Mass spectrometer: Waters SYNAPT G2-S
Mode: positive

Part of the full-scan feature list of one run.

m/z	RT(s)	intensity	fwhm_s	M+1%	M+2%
182.661	810	5.1e2	18	-	-
115.761	811	1.0e3	11	-	-
114.032	811	7.4e2	10	-	-
114.092	811	6.2e2	17	-	-
115.625	811	5.6e2	13	-	-
115.755	812	8.1e2	11	-	-
115.779	812	7.0e2	4	-	-
182.615	812	5.4e2	18	-	-
115.667	812	5.3e2	13	-	-
115.225	812	5.1e2	14	-	-
115.382	812	4.9e2	12	-	-
115.859	813	7.0e2	11	-	-
115.870	813	6.8e2	12	-	-
115.311	813	5.0e2	13	-	-
115.662	815	8.9e2	13	-	-
115.832	815	6.6e2	10	-	-
115.279	815	5.3e2	10	-	-
115.716	816	5.9e2	10	-	-
114.073	816	5.4e2	30	-	-
115.680	816	4.8e2	8	-	-
115.785	817	7.4e2	24	-	-
115.414	817	5.5e2	10	-	-
182.797	818	4.8e2	25	-	-
115.770	819	1.1e3	20	-	-
115.826	819	6.2e2	6	-	-
115.631	819	6.2e2	15	-	-
115.645	819	5.6e2	8	-	-
115.777	820	8.0e2	5	-	-
115.672	820	5.0e2	10	-	-
116.728	822	5.0e2	18	-	-
115.320	822	4.9e2	9	-	-
299.110	825	1.4e3	15	-	-
487.157	826	5.3e2	16	-	-
306.306	826	5.0e2	13	-	-
254.102	827	1.1e3	20	22	-
313.139	827	6.4e2	19	-	-
255.133	827	5.2e2	22	-	-
385.146	827	5.1e2	16	-	-
315.084	828	1.2e3	14	-	-
401.120	828	9.3e2	16	-	-
236.149	829	1.0e3	17	-	-
156.065	829	5.7e2	27	-	-
283.129	830	1.1e3	15	28	-
126.055	834	9.3e2	19	-	-
138.055	834	6.2e2	14	-	-
763.219	835	5.6e2	17	-	-
136.062	835	5.2e2	23	-	-
117.102	837	9.4e2	32	-	-
388.392	839	6.4e2	26	-	-
536.161	841	6.5e2	10	-	-
487.505	842	1.1e3	29	26	-
837.236	843	1.1e3	15	40	15
516.540	850	6.5e2	19	24	-
326.965	851	5.7e2	24	-	-
281.051	854	1.6e3	57	-	-
415.035	854	9.3e2	74	26	-
570.596	856	1.3e3	25	39	-
429.087	856	5.5e2	52	-	-
794.720	858	4.8e2	16	-	-
612.179	859	1.2e3	24	-	-
808.738	859	5.3e2	13	-	-
342.017	860	4.8e2	22	-	-
820.735	861	6.7e2	12	-	-
207.032	861	5.0e2	40	-	-
796.742	862	5.5e2	7	-	-
848.767	863	5.5e2	25	-	-
836.770	864	4.9e2	9	54	-
341.017	865	1.1e3	47	-	-
266.999	865	6.4e2	26	-	-
156.066	865	4.8e2	14	-	-
688.190	867	6.7e2	21	-	-
810.751	867	6.4e2	18	56	-
796.735	867	6.1e2	8	70	-
282.051	867	5.6e2	23	-	-
326.967	867	5.3e2	13	-	-
822.751	869	6.8e2	20	49	-
356.070	869	6.2e2	44	-	-
824.766	873	7.2e2	10	-	-
423.197	879	5.2e2	50	-	-
522.595	881	1.1e3	37	45	-
538.160	881	5.1e2	14	-	-
689.203	887	5.0e2	13	31	-
552.629	892	5.2e2	12	-	-
522.595	896	5.5e2	21	-	-
401.215	900	5.4e2	17	-	-
423.198	907	6.1e2	52	-	-
705.128	910	7.2e2	46	-	-
389.396	910	5.8e2	5	-	-
781.149	911	5.3e2	36	40	-
537.159	912	7.8e2	7	-	-
763.215	914	5.5e2	13	43	-
528.515	915	4.9e2	6	-	-
687.202	922	2.4e3	7	-	-
538.162	924	9.2e2	101	-	-
763.216	926	5.5e2	46	-	-
124.087	931	5.1e2	27	-	-
460.477	933	4.8e2	24	-	-
614.185	935	5.6e2	14	-	-
402.414	937	4.8e2	7	-	-
415.035	939	9.2e2	107	-	-
